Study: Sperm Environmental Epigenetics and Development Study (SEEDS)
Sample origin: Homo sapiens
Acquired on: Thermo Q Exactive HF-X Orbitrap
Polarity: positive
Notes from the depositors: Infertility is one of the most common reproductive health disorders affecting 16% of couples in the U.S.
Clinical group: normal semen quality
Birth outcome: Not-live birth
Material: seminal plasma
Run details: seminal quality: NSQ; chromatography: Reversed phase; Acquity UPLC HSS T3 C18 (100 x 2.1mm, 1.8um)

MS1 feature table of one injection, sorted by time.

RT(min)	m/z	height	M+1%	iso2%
0.06	91.039	8.3e6	-	-
0.06	172.993	3.8e6	-	-
0.06	84.044	3.2e6	-	-
0.06	191.972	2.3e6	-	-
0.06	227.938	2.2e6	-	-
0.06	102.091	1.8e6	-	-
0.06	139.977	9.9e5	-	-
0.06	104.071	9.3e5	-	-
0.06	86.060	8.1e5	-	-
0.06	100.112	7.7e5	-	-
0.08	99.080	5.4e6	-	-
0.08	101.096	3.1e6	-	-
0.08	153.956	2.4e6	-	-
0.08	102.055	1.8e6	-	-
0.08	81.070	1.8e6	-	-
0.08	90.055	1.2e6	-	-
0.08	105.110	9.6e5	-	-
0.08	88.076	8.1e5	-	-
0.08	97.040	8.0e5	-	-
0.16	73.065	1.2e7	-	-
0.16	91.039	8.1e6	-	-
0.18	85.028	2.0e6	-	-
0.18	158.977	8.6e5	-	-
0.21	118.123	1.6e7	-	-
0.23	102.970	1.9e7	-	-
0.23	120.981	1.3e7	-	-
0.29	102.970	2.1e7	-	-
0.29	223.064	2.0e7	-	-
0.29	136.953	1.9e7	-	-
0.29	149.961	1.5e7	-	-
0.29	150.969	1.4e7	-	-
0.29	132.958	1.2e7	-	-
0.29	84.960	1.2e7	-	-
0.29	91.039	9.2e6	-	-
0.29	297.082	6.3e6	-	-
0.29	83.022	3.4e6	-	-
0.29	164.948	3.2e6	-	-
0.29	164.985	2.5e6	-	-
0.29	187.008	1.6e6	-	-
0.29	178.964	1.4e6	-	-
0.29	90.977	1.3e6	-	-
0.29	97.008	1.3e6	-	-
0.31	126.055	1.2e6	-	-
0.31	99.042	1.1e6	-	-
0.39	102.970	2.1e7	-	-
0.39	104.107	1.9e7	-	-
0.39	132.958	1.2e7	-	-
0.41	84.081	1.2e7	-	-
0.41	87.080	4.2e6	-	-
0.45	72.081	5.3e6	-	-
0.45	243.473	4.4e6	-	-
0.45	248.805	2.6e6	-	-
0.47	174.136	2.5e7	14	-
0.47	102.614	1.6e7	-	-
0.47	79.586	1.3e7	-	-
0.47	134.070	1.3e7	-	-
0.47	204.220	1.1e7	-	-
0.47	141.139	7.3e6	-	-
0.47	186.197	6.9e6	-	-
0.47	71.575	6.9e6	-	-
0.47	365.276	5.8e6	-	-
0.47	168.136	5.6e6	20	-
0.47	159.131	5.1e6	-	-
0.47	70.065	4.3e6	-	-
0.47	165.131	2.6e6	-	-
0.47	98.096	2.5e6	-	-
0.47	130.136	2.4e6	-	-
0.47	119.017	2.2e6	-	-
0.47	182.650	2.0e6	-	-
0.47	103.115	1.7e6	-	-
0.47	335.265	1.7e6	-	-
0.47	225.043	1.6e6	-	-
0.47	172.181	1.6e6	-	-
0.47	176.092	1.6e6	-	-
0.47	110.096	1.5e6	-	-
0.47	158.165	1.2e6	-	-
0.47	264.168	1.2e6	-	-
0.47	146.081	1.1e6	-	-
0.47	169.170	7.9e5	-	-
0.47	165.623	7.8e5	-	-
0.49	140.953	2.7e7	-	-
0.49	160.960	1.8e7	-	-
0.49	126.937	1.8e7	-	-
0.49	142.949	1.5e7	-	-
0.49	162.959	1.3e7	-	-
0.49	156.593	1.1e7	-	-
0.49	145.035	1.0e7	-	-
0.49	143.091	8.6e6	-	-
0.49	172.979	7.2e6	-	-
0.49	259.249	4.2e6	-	-
0.49	174.976	4.0e6	-	-
0.49	86.096	2.9e6	-	-
0.49	130.128	2.7e6	-	-
0.49	149.597	2.1e6	-	-
0.49	162.587	1.7e6	-	-
0.49	188.955	1.6e6	-	-
0.49	347.265	1.3e6	-	-
0.49	82.065	1.0e6	-	-
0.49	193.002	9.0e5	-	-
0.50	200.973	2.1e7	-	-
0.50	232.999	2.1e7	-	-
0.50	234.961	2.1e7	-	-
0.50	232.928	1.8e7	-	-
0.50	114.988	1.7e7	-	-
0.50	240.917	1.7e7	12	61
0.50	146.944	1.7e7	16	-
0.50	251.160	1.5e7	10	-
0.50	106.963	1.5e7	-	-
0.50	214.917	1.5e7	-	-
0.50	256.894	1.4e7	-	-
0.50	162.991	1.4e7	-	-
0.50	258.928	1.3e7	-	-
0.50	138.991	1.3e7	-	-
0.50	165.024	1.2e7	-	-
0.50	128.934	1.1e7	13	61
0.50	130.086	9.3e6	-	-
0.50	230.966	9.1e6	-	-
0.50	166.986	8.7e6	-	-
0.50	260.925	8.4e6	-	-
0.50	161.012	8.3e6	-	-
0.50	198.940	7.9e6	-	-
0.50	124.974	7.7e6	-	-
0.50	258.891	7.4e6	-	-
0.50	89.962	7.1e6	-	-
0.50	244.913	6.7e6	-	-
0.50	202.971	5.7e6	-	-
0.50	238.884	5.5e6	-	-
0.50	147.025	5.1e6	-	-
0.50	284.172	4.8e6	-	-
0.50	91.024	4.8e6	-	-
0.50	221.150	4.7e6	-	-
0.50	166.637	4.0e6	-	-
0.50	163.045	4.0e6	-	-
0.50	77.008	3.8e6	-	-
0.50	172.942	3.8e6	-	-
0.50	248.977	3.6e6	-	-
0.50	159.050	2.8e6	-	-
0.50	256.930	2.8e6	-	-
0.50	107.973	2.7e6	-	-
0.50	274.941	2.7e6	-	-
0.50	186.958	2.6e6	-	-
0.50	250.939	2.6e6	-	-
0.50	112.958	2.3e6	-	-
0.50	174.991	2.3e6	-	-
0.50	308.218	2.2e6	-	-
0.50	154.932	2.1e6	-	-
0.50	145.607	1.7e6	-	-
0.50	134.958	1.6e6	-	-
0.50	177.007	1.4e6	-	-
0.50	96.963	1.3e6	-	-
0.50	159.629	1.3e6	-	-
0.50	156.929	1.1e6	-	-
0.50	74.975	1.0e6	-	-
0.52	131.090	1.6e7	-	-
0.52	262.140	1.5e7	-	-
0.52	129.102	1.5e7	-	-
0.52	218.150	1.3e7	-	-
0.52	275.171	1.1e7	-	-
0.52	197.026	1.9e6	-	-
0.54	272.944	1.2e7	-	-
0.55	111.089	1.7e7	-	-
0.55	83.022	2.5e6	-	-
0.55	185.042	1.5e6	-	-
0.57	207.051	2.5e7	-	-
0.57	122.925	1.9e7	-	-
0.57	185.069	1.1e7	-	-
0.57	225.205	1.0e7	-	-
0.57	283.137	5.4e6	-	-
0.57	268.028	4.3e6	-	-
0.57	355.060	2.6e6	-	-
0.57	176.937	2.2e6	-	-
0.57	177.061	1.2e6	-	-
0.57	154.084	8.9e5	-	-
0.59	219.027	2.2e7	-	-
0.59	216.015	1.7e7	-	-
0.59	218.043	1.2e7	-	-
0.59	257.062	4.7e6	-	-
0.59	287.073	3.7e6	-	-
0.59	265.091	2.6e6	-	-
0.61	116.071	1.8e7	-	-
0.61	202.069	1.3e7	-	-
0.61	84.042	1.3e7	-	-
0.61	182.102	1.2e7	-	-
0.61	218.150	1.1e7	-	-
0.61	284.135	7.2e6	-	-
0.61	162.076	5.4e6	-	-
0.61	83.060	2.3e6	-	-
0.62	88.076	3.1e6	-	-
0.64	261.119	1.3e7	-	-
0.64	216.063	8.5e6	-	-
0.64	285.119	7.2e6	-	-
0.64	377.203	5.5e6	-	-
0.64	138.581	2.6e6	-	-
0.64	126.022	2.3e6	-	-
0.65	88.039	4.8e6	-	-
0.67	183.086	2.7e7	-	-
0.67	260.053	2.6e7	6	-
0.67	109.028	2.4e7	-	-
0.67	128.042	1.6e7	-	-
0.67	115.039	1.5e7	-	-
0.67	163.060	1.1e7	-	-
0.67	129.055	1.1e7	-	-
0.67	146.081	1.0e7	-	-
0.67	365.105	1.0e7	-	-
0.67	335.073	9.5e6	-	-
0.67	86.032	8.7e6	-	-
0.67	81.034	8.6e6	-	-
0.67	173.021	7.7e6	-	-
0.67	98.032	7.4e6	-	-
0.67	146.053	7.1e6	-	-
0.67	124.039	6.9e6	-	-
0.67	247.058	6.8e6	-	-
0.67	155.010	5.8e6	-	-
0.67	180.087	5.6e6	-	-
0.67	117.055	5.4e6	-	-
0.67	147.065	5.1e6	-	-
0.67	111.044	4.9e6	-	-
0.67	170.045	4.5e6	-	-
0.67	113.000	4.5e6	-	-
0.67	101.023	4.4e6	-	-
0.67	159.065	4.1e6	-	-
0.67	217.082	3.9e6	-	-
0.67	172.060	2.3e6	-	-
0.69	319.125	2.2e7	-	-
0.69	87.044	1.0e7	-	-
0.69	187.071	9.2e6	-	-
0.69	519.216	5.5e6	-	-
0.69	119.034	4.2e6	-	-
0.69	127.050	1.4e6	-	-
0.70	94.065	2.6e7	-	-
0.70	277.140	2.0e7	-	-
0.70	169.061	1.4e7	-	-
0.70	157.061	1.4e7	-	-
0.70	250.092	1.1e6	-	-
0.72	366.139	1.6e7	13	-
0.72	302.098	1.5e7	-	-
0.72	310.113	1.1e7	-	-
0.72	162.076	9.0e6	-	-
0.72	512.198	7.9e6	-	-
0.72	123.055	7.7e6	-	-
0.72	405.198	7.7e6	-	-
0.72	235.119	7.2e6	-	-
0.72	75.044	3.5e6	-	-
0.72	332.095	3.1e6	-	-
0.72	173.042	2.9e6	-	-
0.74	333.140	2.1e7	-	-
0.74	351.615	1.9e7	-	-
0.74	98.060	1.5e7	-	-
0.74	282.118	1.5e7	-	-
0.74	178.071	9.6e6	-	-
0.74	108.044	7.1e6	-	-
0.74	263.087	6.9e6	-	-
0.74	241.071	6.5e6	-	-
0.74	341.155	5.5e6	-	-
0.74	114.055	4.8e6	-	-
0.74	218.150	4.2e6	-	-
0.74	110.024	3.4e6	-	-
0.74	245.077	3.4e6	-	-
0.74	156.066	2.9e6	-	-
0.74	100.039	2.5e6	-	-
0.74	80.049	2.4e6	-	-
0.74	322.022	2.2e6	-	-
0.74	257.074	1.9e6	-	-
0.74	100.076	1.6e6	-	-
0.74	82.065	1.2e6	-	-
0.74	157.080	8.0e5	-	-
0.75	231.098	1.6e7	-	-
0.75	498.193	1.6e7	-	-
0.75	224.113	1.2e7	-	-
0.75	140.071	4.4e6	-	-
0.75	213.087	4.0e6	-	-
0.75	234.108	2.9e6	-	-
0.75	185.092	1.9e6	-	-
0.75	89.060	9.0e5	-	-
0.75	129.139	8.5e5	-	-
0.76	260.096	2.8e7	-	-
0.76	127.033	2.0e7	-	-
0.76	203.103	1.4e7	-	-
0.76	238.038	1.2e7	-	-
0.76	296.651	9.7e6	-	-
0.76	384.150	9.3e6	-	-
0.76	246.091	8.3e6	-	-
0.76	191.066	8.0e6	-	-
0.76	530.209	4.4e6	-	-
0.76	335.095	4.1e6	-	-
0.76	359.120	3.9e6	-	-
0.76	354.173	2.8e6	-	-
0.76	552.190	2.4e6	-	-
0.76	143.034	2.2e6	-	-
0.76	112.076	1.7e6	-	-
0.76	206.102	1.5e6	-	-
0.78	398.843	2.0e7	-	-
0.78	158.081	1.8e7	-	-
0.78	110.060	1.1e7	-	-
0.78	130.086	9.5e6	-	-
0.78	319.486	8.7e6	-	-
0.78	259.800	6.4e6	-	-
0.78	229.118	5.7e6	-	-
0.78	364.135	5.6e6	-	-
0.78	350.630	4.8e6	-	-
0.78	389.196	4.3e6	-	-
0.78	175.108	3.8e6	-	-
0.78	405.162	3.8e6	-	-
0.78	159.077	3.0e6	-	-
0.78	658.256	3.0e6	-	-
0.78	479.227	2.8e6	-	-
0.78	255.109	2.4e6	-	-
0.78	129.102	2.2e6	-	-
0.78	406.132	2.1e6	-	-
0.78	131.070	1.7e6	-	-
0.78	95.060	1.2e6	-	-
0.78	142.086	1.0e6	-	-
0.79	190.071	1.8e7	-	-
0.79	134.118	8.6e6	-	-
0.79	159.013	2.0e6	-	-
0.79	139.531	2.0e6	-	-
0.79	111.092	1.7e6	-	-
0.81	84.081	1.1e7	6	-
0.81	203.053	9.8e6	-	-
0.81	333.140	9.7e6	-	-
0.81	657.235	5.8e6	-	-
0.81	349.110	2.5e6	-	-
0.81	232.082	2.3e6	-	-
0.81	275.095	2.2e6	-	-
0.81	160.061	1.8e6	-	-
0.81	121.028	1.6e6	-	-
0.81	124.039	1.6e6	-	-
0.81	170.064	1.2e6	-	-
0.81	142.050	1.2e6	-	-
0.82	115.039	1.8e7	-	-
0.82	103.039	1.2e7	-	-
0.82	128.071	1.1e7	8	-
0.82	143.034	3.6e6	-	-
0.82	161.045	2.5e6	-	-
0.82	88.076	1.1e6	-	-
0.82	338.497	9.9e5	-	-
0.82	228.098	7.9e5	-	-
0.84	319.486	1.2e7	51	-
0.84	151.560	8.3e6	-	-
0.84	296.396	6.7e6	-	-
0.84	316.661	6.4e6	-	-
0.84	212.109	5.7e6	-	-
0.84	260.076	5.3e6	-	-
0.84	160.575	4.7e6	-	-
0.84	185.042	3.2e6	-	-
0.84	265.000	3.2e6	-	-
0.84	324.059	3.0e6	-	-
0.84	214.071	2.8e6	-	-
0.84	249.028	2.7e6	-	-
0.84	164.092	1.6e6	-	-
0.84	334.124	1.4e6	-	-
0.84	136.076	1.1e6	-	-
0.84	85.089	1.1e6	-	-
0.84	293.134	1.0e6	-	-
0.84	174.969	9.2e5	-	-
0.86	186.076	2.3e7	-	-
0.86	394.858	2.2e7	57	-
0.86	274.092	2.0e7	-	-
0.86	675.246	2.0e7	30	7
0.86	350.909	1.5e7	-	-
0.86	351.160	8.7e6	-	-
0.86	272.627	8.1e6	-	-
0.86	248.113	7.9e6	-	-
0.86	146.045	7.9e6	-	-
0.86	292.102	7.8e6	-	-
0.86	700.811	7.3e6	-	-
0.86	697.228	6.8e6	28	-
0.86	278.153	6.1e6	-	-
0.86	249.098	5.0e6	-	-
0.86	405.161	4.6e6	-	-
0.86	478.725	4.4e6	-	-
0.86	365.086	4.2e6	-	-
0.86	216.626	4.1e6	-	-
0.86	591.784	3.7e6	68	-
0.86	362.504	3.7e6	51	-
0.86	111.055	3.6e6	-	-
0.86	219.134	2.6e6	-	-
0.86	102.115	2.4e6	-	-
0.86	221.103	2.3e6	-	-
0.86	332.648	2.3e6	-	-
0.86	216.098	2.0e6	-	-
0.86	268.106	1.9e6	-	-
0.86	97.040	1.1e6	-	-
0.86	264.114	1.0e6	-	-
0.86	101.060	1.0e6	-	-
0.86	164.948	9.3e5	-	-
0.86	108.958	8.5e5	-	-
0.88	173.092	2.1e7	-	-
0.88	628.269	9.0e6	-	-
0.88	113.023	8.6e6	-	-
0.88	159.029	5.7e6	-	-
0.88	422.454	5.1e6	-	-
0.88	276.964	4.4e6	-	-
0.88	111.008	4.2e6	-	-
0.88	357.100	4.2e6	-	-
0.88	204.010	4.0e6	-	-
0.88	338.126	3.6e6	-	-
0.88	196.013	3.5e6	-	-
0.88	422.705	3.0e6	33	-
0.88	131.034	2.7e6	-	-
